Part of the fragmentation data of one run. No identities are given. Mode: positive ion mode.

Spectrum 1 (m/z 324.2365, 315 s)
[146.028,243] [159.067,504] [172.076,768] [173.081,329] [184.077,448] [186.098,286] [190.034,218] [198.091,260] [200.098,230] [324.233,999]

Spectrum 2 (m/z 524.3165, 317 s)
[153.130,232] [171.138,155] [203.093,131] [211.131,867] [227.090,132] [245.034,128] [263.045,129] [305.126,223] [357.190,673] [381.260,999]

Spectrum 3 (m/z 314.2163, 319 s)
[174.052,160] [175.063,570] [186.054,303] [188.072,437] [209.086,202] [221.112,138] [227.097,190] [245.109,269] [263.121,348] [314.215,999]

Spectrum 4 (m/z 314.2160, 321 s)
[159.070,177] [171.102,165] [172.081,145] [174.057,264] [175.062,538] [186.056,190] [188.067,335] [263.117,157] [312.199,167] [314.216,999]

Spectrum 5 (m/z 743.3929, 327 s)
[111.121,82] [164.012,73] [227.003,88] [321.126,49] [372.158,53] [382.272,55] [391.096,62] [391.663,73] [457.235,49] [743.387,999]

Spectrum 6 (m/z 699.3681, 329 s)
[169.048,102] [219.168,68] [227.023,60] [315.099,166] [316.177,72] [409.293,345] [503.263,62] [531.280,100] [555.357,66] [699.358,999]

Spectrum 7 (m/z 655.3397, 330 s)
[134.090,688] [147.047,600] [148.046,511] [193.082,888] [199.125,555] [321.206,555] [389.132,666] [433.190,577] [512.403,999] [653.421,822]

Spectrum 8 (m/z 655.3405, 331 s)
[184.076,461] [210.980,415] [234.185,369] [253.116,461] [354.014,446] [511.202,446] [511.385,999] [512.399,492] [552.201,507] [653.435,430]

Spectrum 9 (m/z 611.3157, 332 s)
[208.055,999] [261.170,567] [281.123,783] [297.236,918] [315.226,837] [329.103,594] [349.149,621] [482.140,783] [609.248,702] [609.386,648]

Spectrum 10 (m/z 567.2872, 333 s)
[124.091,942] [127.033,799] [156.070,857] [190.100,828] [213.078,742] [273.109,999] [299.217,770] [355.226,857] [386.998,942] [459.351,914]

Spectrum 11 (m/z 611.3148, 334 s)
[189.012,79] [215.092,73] [250.073,79] [259.155,85] [321.237,79] [392.169,61] [410.970,88] [608.179,76] [609.475,79] [611.309,999]

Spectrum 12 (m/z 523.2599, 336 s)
[153.138,20] [171.141,29] [198.092,22] [264.187,41] [274.100,24] [373.168,27] [377.292,35] [390.883,22] [491.226,31] [523.256,999]

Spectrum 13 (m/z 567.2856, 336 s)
[146.090,66] [169.013,75] [170.059,63] [203.012,73] [219.018,63] [279.125,52] [282.158,63] [309.190,52] [565.371,63] [567.279,999]

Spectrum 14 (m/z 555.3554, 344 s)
[187.054,166] [211.132,262] [357.192,774] [358.192,144] [385.215,245] [407.274,248] [409.292,692] [410.291,177] [553.333,293] [555.358,999]

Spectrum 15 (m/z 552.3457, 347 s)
[85.034,214] [211.138,560] [212.130,231] [239.158,629] [283.268,254] [340.299,208] [357.189,762] [358.200,208] [385.217,254] [409.293,999]

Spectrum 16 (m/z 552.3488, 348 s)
[135.110,106] [153.126,200] [181.159,127] [211.130,652] [239.158,168] [263.043,145] [357.192,429] [385.224,147] [409.172,125] [409.295,999]

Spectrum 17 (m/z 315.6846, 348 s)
[83.088,410] [155.100,326] [175.065,999] [176.070,347] [188.067,578] [198.083,273] [200.097,389] [203.102,347] [228.100,273] [273.146,505]

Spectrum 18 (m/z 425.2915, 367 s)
[106.074,144] [148.007,99] [268.974,106] [273.140,99] [276.988,114] [289.008,163] [302.013,106] [311.311,106] [423.252,99] [425.287,999]

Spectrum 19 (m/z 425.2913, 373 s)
[172.946,55] [222.008,75] [258.970,82] [281.172,69] [289.010,122] [307.016,55] [308.024,91] [325.205,49] [425.289,999]

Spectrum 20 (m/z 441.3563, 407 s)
[283.272,99] [286.176,111] [348.316,111] [376.314,91] [379.188,87] [385.219,75] [438.233,87] [441.352,999]

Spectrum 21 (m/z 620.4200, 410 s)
[89.060,705] [133.088,725] [292.169,529] [349.173,529] [381.301,646] [393.976,529] [457.313,529] [569.332,529] [617.461,999] [618.455,529]

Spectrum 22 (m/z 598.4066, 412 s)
[89.060,581] [159.070,581] [166.108,726] [219.169,636] [236.944,636] [310.188,636] [344.177,563] [467.313,581] [495.841,581] [596.291,999]

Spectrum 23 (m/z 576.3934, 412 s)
[144.071,579] [166.084,919] [230.987,519] [260.172,679] [267.179,519] [286.176,579] [421.268,619] [573.420,679] [574.287,559] [574.427,999]

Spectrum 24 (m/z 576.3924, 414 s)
[177.129,54] [253.177,56] [286.208,61] [288.196,72] [394.318,51] [469.365,59] [499.368,54] [565.629,61] [574.388,95] [576.389,999]

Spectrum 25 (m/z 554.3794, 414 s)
[177.121,61] [283.304,61] [288.196,61] [339.851,69] [377.215,102] [379.164,55] [385.408,63] [528.966,73] [551.613,75] [554.374,999]

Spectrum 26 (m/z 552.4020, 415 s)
[133.088,373] [184.189,241] [298.343,340] [330.238,351] [333.186,307] [336.347,263] [358.200,296] [409.318,263] [481.260,274] [550.633,999]

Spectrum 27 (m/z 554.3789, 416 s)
[155.068,63] [199.098,63] [219.178,77] [233.250,63] [283.169,59] [289.177,68] [303.145,66] [550.622,72] [551.634,125] [554.374,999]

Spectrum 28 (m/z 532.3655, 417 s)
[85.105,76] [132.046,73] [154.133,81] [177.113,95] [311.255,76] [327.210,84] [373.303,81] [459.270,129] [499.482,87] [532.362,999]

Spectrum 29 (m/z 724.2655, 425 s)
[415.112,62] [433.116,62] [627.183,51] [667.199,109] [669.191,62] [670.199,62] [683.233,999] [684.230,319] [685.229,410] [686.232,98]

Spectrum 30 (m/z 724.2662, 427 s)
[333.032,74] [359.047,93] [415.109,110] [667.199,161] [668.207,67] [669.206,81] [683.235,999] [684.235,359] [685.233,386] [686.243,145]

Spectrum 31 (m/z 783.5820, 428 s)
[170.999,36] [281.172,28] [301.142,49] [312.200,25] [393.295,999] [394.299,286] [395.296,45] [413.264,489] [414.268,149] [415.266,23]

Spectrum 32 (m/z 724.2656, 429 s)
[241.192,53] [359.045,53] [399.070,70] [433.120,65] [667.198,260] [668.193,67] [683.232,999] [684.234,385] [685.231,539] [686.233,186]

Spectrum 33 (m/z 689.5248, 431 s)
[157.083,55] [172.126,55] [286.184,158] [318.209,60] [319.290,55] [549.495,142] [550.489,92] [645.298,73] [686.437,58] [689.517,999]

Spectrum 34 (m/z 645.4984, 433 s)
[286.186,55] [288.033,65] [305.256,55] [575.845,55] [601.349,202] [602.335,122] [642.913,55] [643.295,214] [643.434,92] [645.497,999]

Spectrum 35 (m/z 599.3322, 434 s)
[133.088,133] [177.104,114] [205.096,141] [260.164,999] [261.160,165] [264.104,137] [516.678,133] [568.770,118] [596.505,114] [599.328,854]

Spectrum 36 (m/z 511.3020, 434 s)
[116.053,548] [172.118,480] [173.156,255] [258.140,274] [288.217,255] [467.350,245] [472.088,235] [508.482,235] [509.315,235] [511.298,999]

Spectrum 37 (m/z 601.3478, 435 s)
[183.143,58] [260.161,161] [261.162,150] [278.145,61] [286.175,67] [432.076,58] [565.415,63] [598.901,52] [599.327,141] [601.340,999]

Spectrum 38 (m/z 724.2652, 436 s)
[135.007,143] [241.192,236] [286.188,171] [415.099,196] [683.225,999] [684.227,236] [685.246,334] [685.430,705] [686.229,139] [686.433,204]

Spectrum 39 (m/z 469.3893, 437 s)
[116.053,64] [129.096,25] [172.116,163] [173.114,31] [178.174,23] [276.203,34] [286.030,38] [454.445,29] [467.331,27] [469.383,999]

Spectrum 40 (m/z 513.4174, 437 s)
[116.059,442] [123.120,385] [172.117,414] [173.080,457] [179.026,528] [290.135,385] [349.304,500] [510.322,728] [510.499,414] [511.292,999]

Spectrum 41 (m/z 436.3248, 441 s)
[363.211,17] [364.220,15] [365.242,14] [366.230,15] [380.257,104] [381.265,18] [420.288,18] [421.290,38] [422.288,26] [436.319,999]

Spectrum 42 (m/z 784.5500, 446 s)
[118.122,49] [122.097,999] [123.094,155] [124.089,54] [495.255,103] [551.331,50] [552.329,31] [607.383,101] [663.440,41] [664.462,35]

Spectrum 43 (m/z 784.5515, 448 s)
[119.058,41] [122.097,999] [123.100,155] [124.086,109] [439.207,43] [440.202,52] [495.254,102] [551.335,91] [608.433,53] [663.443,61]

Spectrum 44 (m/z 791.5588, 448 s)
[123.091,56] [124.095,133] [125.114,63] [129.102,999] [130.107,79] [130.159,699] [131.170,75] [197.087,58] [439.231,68] [483.790,100]

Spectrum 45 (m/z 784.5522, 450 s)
[122.098,999] [123.095,106] [124.085,161] [495.258,60] [496.268,27] [551.329,24] [552.329,28] [607.392,51] [608.392,24]

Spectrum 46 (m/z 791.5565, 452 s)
[124.087,71] [125.094,82] [129.102,999] [130.106,148] [130.160,655] [235.103,52] [469.391,66] [495.255,118] [607.384,66] [723.585,82]

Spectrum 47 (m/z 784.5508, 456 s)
[90.091,38] [122.098,999] [123.103,174] [124.087,119] [439.220,28] [454.323,31] [551.316,29] [607.388,42] [664.439,31] [782.590,30]

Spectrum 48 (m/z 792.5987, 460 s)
[86.096,87] [129.105,965] [130.103,150] [130.161,999] [237.141,89] [288.196,81] [458.218,94] [496.263,92] [633.591,79] [687.443,76]

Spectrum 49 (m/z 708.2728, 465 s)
[333.059,88] [335.043,74] [383.083,74] [433.117,117] [651.210,145] [667.239,999] [668.244,331] [669.234,489] [670.235,171] [687.246,105]

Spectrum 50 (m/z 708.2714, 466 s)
[299.026,57] [333.062,113] [415.118,78] [433.112,67] [651.204,106] [653.200,57] [667.238,999] [668.242,184] [669.229,392] [670.237,143]

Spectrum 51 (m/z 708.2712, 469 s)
[333.059,174] [335.074,84] [383.075,98] [607.394,94] [651.208,150] [667.237,999] [668.244,434] [669.232,393] [670.254,98] [685.251,98]

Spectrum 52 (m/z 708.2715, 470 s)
[333.060,123] [383.082,129] [399.079,106] [435.117,120] [495.253,145] [667.238,999] [668.238,115] [669.246,171] [670.237,300] [685.247,112]

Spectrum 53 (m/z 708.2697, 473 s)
[343.079,114] [435.134,112] [495.257,136] [607.407,100] [611.165,105] [651.215,105] [667.234,999] [668.241,202] [669.240,226] [670.236,100]

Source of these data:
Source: Pseudomonas aeruginosa
Acquired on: microTOF LC
Study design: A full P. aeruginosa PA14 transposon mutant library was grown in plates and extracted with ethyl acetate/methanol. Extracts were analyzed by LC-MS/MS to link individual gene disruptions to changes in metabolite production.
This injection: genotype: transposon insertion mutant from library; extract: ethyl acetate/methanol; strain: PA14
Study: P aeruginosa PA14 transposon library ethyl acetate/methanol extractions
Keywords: proteomics
